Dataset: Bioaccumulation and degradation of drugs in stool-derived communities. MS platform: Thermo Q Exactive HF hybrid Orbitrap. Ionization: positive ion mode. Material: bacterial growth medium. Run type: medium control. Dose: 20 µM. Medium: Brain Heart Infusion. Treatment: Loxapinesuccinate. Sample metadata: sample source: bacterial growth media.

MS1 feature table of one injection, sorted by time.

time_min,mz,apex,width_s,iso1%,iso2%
0.90,539.2398,7.2e5,3,37,-
0.90,375.0672,5.9e5,5,-,-
0.90,154.1591,5.9e5,10,-,-
0.90,230.1399,5.8e5,8,-,-
0.90,455.2864,4.0e5,12,-,-
0.90,362.0435,3.4e5,4,-,-
0.91,243.1487,4.0e6,8,-,-
0.91,183.0952,3.2e6,5,-,-
0.91,170.0813,1.8e6,5,-,-
0.91,470.2615,1.5e6,4,-,-
0.91,302.1056,1.1e6,3,-,-
0.91,379.1066,7.3e5,4,-,-
0.91,103.1314,7.3e5,23,-,-
0.91,233.1034,6.9e5,4,-,-
0.91,491.2592,6.0e5,6,-,-
0.91,333.9309,4.2e5,2,-,-
0.92,79.0234,3.4e6,2,-,-
0.92,114.0552,3.2e6,6,-,-
0.92,238.1339,1.8e6,7,-,-
0.92,131.0817,1.8e6,5,-,-
0.92,105.0702,9.0e5,6,-,-
0.92,214.1267,6.6e5,6,-,-
0.92,153.0636,4.9e5,4,-,-
0.92,469.2773,4.8e5,5,-,-
0.92,179.0452,3.7e5,3,-,-
0.92,251.1854,3.7e5,27,-,-
0.92,485.2603,3.4e5,4,-,-
0.92,338.0800,2.6e6,5,16,-
0.92,282.1198,2.0e6,6,-,-
0.92,210.1145,1.5e6,4,-,-
0.92,245.0920,8.4e5,4,-,-
0.92,539.1802,6.0e5,3,-,-
0.92,266.0518,5.2e5,5,-,-
0.92,327.0084,3.8e5,7,-,-
0.92,198.1320,3.7e5,9,-,-
0.92,331.9152,3.6e5,2,-,-
0.92,467.2867,3.5e5,4,-,-
0.93,215.0699,9.8e5,4,-,-
0.93,163.0867,8.6e5,9,-,-
0.93,223.1806,6.2e5,8,-,-
0.93,128.0708,5.3e5,26,-,-
0.93,435.1584,4.7e5,4,-,-
0.93,196.1082,3.9e5,6,-,-
0.93,209.1181,3.5e5,4,-,-
0.93,177.1024,3.4e5,6,-,-
0.94,261.1270,4.0e6,9,10,-
0.94,249.1347,1.1e6,7,-,-
0.94,238.1187,1.0e6,6,-,-
0.94,259.1653,9.6e5,14,-,-
0.94,342.0750,7.9e5,6,-,-
0.94,199.0870,7.8e5,4,-,-
0.94,227.1391,7.7e5,11,-,-
0.94,538.1963,6.0e5,6,-,-
0.94,193.0879,5.3e5,3,-,-
0.94,216.0770,4.5e5,4,-,-
0.94,168.0657,4.1e5,9,-,-
0.94,204.0868,3.8e6,6,-,-
0.94,294.1184,2.9e6,7,-,-
0.94,344.1162,1.5e6,5,21,36
0.94,201.9911,1.1e6,4,-,-
0.94,487.2586,4.7e5,7,-,-
0.94,144.0809,4.6e5,13,-,-
0.96,285.0170,6.6e5,4,-,-
0.96,175.1231,4.9e5,7,-,-
0.96,501.1645,3.7e5,2,-,-
0.96,182.0813,3.1e6,8,10,-
0.96,197.1286,2.6e6,12,-,-
0.96,226.0686,2.1e6,6,8,-
0.96,192.0879,7.7e5,5,-,-
0.96,200.1395,5.4e5,9,-,-
0.96,485.2766,4.7e5,7,-,-
0.96,337.0960,4.6e5,8,-,-
0.96,164.0707,4.5e5,7,-,-
0.96,516.1639,4.2e5,2,-,-
0.96,280.0381,3.9e5,6,-,-
0.96,205.0902,3.5e5,6,-,-
0.97,116.0709,3.1e6,7,-,-
0.97,515.1804,9.2e5,4,-,-
0.97,202.1075,8.9e5,5,-,-
0.97,283.1088,6.6e5,12,-,-
0.97,162.0762,4.9e5,5,-,-
0.97,493.1487,4.6e5,3,-,-
0.98,315.0639,1.2e6,4,-,-
0.98,265.1179,6.1e5,10,-,-
0.98,223.1442,5.9e5,7,-,-
0.98,270.0950,4.2e5,9,-,-
0.98,369.1653,3.8e5,8,-,-
0.98,204.1232,4.0e6,6,11,-
0.98,190.1074,3.4e6,6,11,-
0.98,280.1060,2.1e6,10,-,-
0.98,154.9903,1.8e6,10,-,-
0.98,209.1649,1.7e6,13,-,-
0.98,85.0401,1.2e6,6,-,-
0.98,244.1524,1.1e6,9,-,-
0.98,158.1177,1.0e6,13,-,-
0.98,249.1236,9.6e5,8,-,-
0.98,144.1020,8.3e5,10,-,-
0.98,129.0660,8.0e5,6,-,-
0.98,60.5369,7.4e5,9,-,-
0.98,258.0739,6.7e5,4,-,-
